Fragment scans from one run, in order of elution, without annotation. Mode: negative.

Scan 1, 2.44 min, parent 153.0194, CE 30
strong (>30%): 109.0292

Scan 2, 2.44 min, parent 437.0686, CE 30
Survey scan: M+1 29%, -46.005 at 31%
strong (>30%): 391.0659 201.0150
medium (5-30%): 179.0353

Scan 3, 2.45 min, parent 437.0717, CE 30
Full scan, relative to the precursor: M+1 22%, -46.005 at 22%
strong (>30%): 391.0653 179.0337 201.0163 331.0453

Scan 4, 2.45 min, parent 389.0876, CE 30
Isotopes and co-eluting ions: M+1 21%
strong (>30%): 217.0522

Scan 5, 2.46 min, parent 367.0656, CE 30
strong (>30%): 137.0238

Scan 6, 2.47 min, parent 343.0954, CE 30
strong (>30%): 181.0515

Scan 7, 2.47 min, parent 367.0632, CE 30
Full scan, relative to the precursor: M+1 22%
strong (>30%): 137.0252
medium (5-30%): 150.5101

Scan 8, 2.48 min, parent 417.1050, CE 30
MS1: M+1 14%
strong (>30%): 152.0112 417.1057
medium (5-30%): 108.0225

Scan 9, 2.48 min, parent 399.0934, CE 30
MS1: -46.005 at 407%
strong (>30%): 129.0195

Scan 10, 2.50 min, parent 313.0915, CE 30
strong (>30%): 151.0401
medium (5-30%): 160.1709 240.3798

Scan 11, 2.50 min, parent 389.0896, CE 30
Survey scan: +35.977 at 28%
strong (>30%): 217.0511 109.0281

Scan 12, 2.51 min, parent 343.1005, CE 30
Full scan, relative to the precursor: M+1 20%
strong (>30%): 272.5046

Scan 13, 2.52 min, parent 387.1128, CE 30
strong (>30%): 135.0442

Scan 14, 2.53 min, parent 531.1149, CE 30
strong (>30%): 355.2794

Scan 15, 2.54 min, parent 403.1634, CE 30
strong (>30%): 161.0985

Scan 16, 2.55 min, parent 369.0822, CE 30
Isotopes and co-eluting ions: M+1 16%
strong (>30%): 207.0507

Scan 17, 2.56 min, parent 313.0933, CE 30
strong (>30%): 151.0386 135.0441

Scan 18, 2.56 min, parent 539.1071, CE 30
strong (>30%): 241.0025

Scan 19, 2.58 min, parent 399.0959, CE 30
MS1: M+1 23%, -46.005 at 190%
strong (>30%): 179.0361

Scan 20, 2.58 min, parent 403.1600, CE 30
strong (>30%): 149.0978 119.4217

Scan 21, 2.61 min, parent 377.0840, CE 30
strong (>30%): 135.0458 133.9623

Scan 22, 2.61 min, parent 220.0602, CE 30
strong (>30%): 175.0268 176.0346

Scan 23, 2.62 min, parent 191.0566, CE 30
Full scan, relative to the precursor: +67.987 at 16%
strong (>30%): 109.0929

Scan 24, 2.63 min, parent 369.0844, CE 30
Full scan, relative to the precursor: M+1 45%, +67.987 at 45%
strong (>30%): 207.0501

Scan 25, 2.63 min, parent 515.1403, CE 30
strong (>30%): 191.0565

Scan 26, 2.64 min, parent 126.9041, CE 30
strong (>30%): 126.9041 109.7200

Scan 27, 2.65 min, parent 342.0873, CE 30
strong (>30%): 161.0229

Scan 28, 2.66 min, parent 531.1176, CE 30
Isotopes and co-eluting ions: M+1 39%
strong (>30%): 191.0532 229.0134 159.0452

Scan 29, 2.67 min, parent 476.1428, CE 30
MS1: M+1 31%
strong (>30%): 136.0387

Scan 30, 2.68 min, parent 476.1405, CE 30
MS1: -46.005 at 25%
strong (>30%): 136.0406

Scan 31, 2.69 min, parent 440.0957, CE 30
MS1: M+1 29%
strong (>30%): 191.0543 234.0698 192.0620 180.0396

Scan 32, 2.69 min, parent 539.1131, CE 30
strong (>30%): 241.0019

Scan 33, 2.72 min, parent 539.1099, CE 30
strong (>30%): 539.1090 418.0662
medium (5-30%): 338.2219

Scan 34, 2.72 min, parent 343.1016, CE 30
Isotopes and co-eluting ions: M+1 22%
strong (>30%): 181.0522 137.0598

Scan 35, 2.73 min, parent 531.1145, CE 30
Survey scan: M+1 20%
strong (>30%): 339.0496 147.0427 269.0848 191.0573 229.0135
medium (5-30%): 109.0302 321.2967

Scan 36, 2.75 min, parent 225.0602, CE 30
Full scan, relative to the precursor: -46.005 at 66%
strong (>30%): 157.5229

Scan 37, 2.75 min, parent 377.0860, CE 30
strong (>30%): 179.0348 135.0431

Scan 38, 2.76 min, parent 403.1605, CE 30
strong (>30%): 149.0956

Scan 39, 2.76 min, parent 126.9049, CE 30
strong (>30%): 126.9065

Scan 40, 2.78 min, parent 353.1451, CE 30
strong (>30%): 191.0553 179.0358 135.0450

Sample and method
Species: Ipomoea batatas
Instrument: Shimadzu LCMS-9030
Study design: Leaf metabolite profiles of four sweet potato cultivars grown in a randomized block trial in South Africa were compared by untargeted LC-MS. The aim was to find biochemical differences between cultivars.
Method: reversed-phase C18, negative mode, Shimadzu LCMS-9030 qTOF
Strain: Jane
Material: leaves
Extract: 80% methanol
Sample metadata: sample source: leaves Biological Replication
Dataset: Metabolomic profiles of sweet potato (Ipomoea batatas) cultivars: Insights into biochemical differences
